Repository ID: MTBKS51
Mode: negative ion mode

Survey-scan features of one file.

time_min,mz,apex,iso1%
0.95,559.949,3.9e1,-
0.95,129.023,3.7e1,-
0.95,166.979,3.5e1,-
0.96,176.032,6.4e1,-
0.96,146.050,3.4e1,-
0.96,555.995,4.3e1,-
0.96,558.968,4.0e1,-
0.96,1040.050,3.8e1,-
0.96,693.884,3.5e1,-
0.97,798.039,6.2e1,-
0.97,360.725,4.9e1,-
0.97,346.827,2.9e1,-
0.98,612.957,6.4e1,-
0.98,362.721,5.0e1,-
0.98,748.890,4.4e1,-
0.98,845.816,3.1e1,-
0.98,713.914,3.0e1,-
0.99,224.810,2.8e1,-
1.00,843.825,6.0e1,-
1.01,167.889,1.6e1,-
1.01,383.771,4.6e1,-
1.01,406.774,2.9e1,-
1.01,544.693,1.9e1,-
1.02,421.729,2.9e1,-
1.02,884.803,2.1e1,-
1.03,606.085,6.0e1,-
1.03,535.046,5.7e1,-
1.05,286.812,4.7e1,-
1.05,384.780,3.8e1,-
1.05,372.044,3.6e1,-
1.05,557.961,3.6e1,-
1.05,259.020,2.1e1,-
1.05,168.891,1.9e1,-
1.05,116.932,1.7e1,-
1.05,366.770,1.3e1,-
1.06,247.850,4.9e1,-
1.07,129.020,1.6e1,-
1.07,726.899,1.3e1,-
1.07,113.030,7.8e0,-
1.08,247.846,4.9e1,-
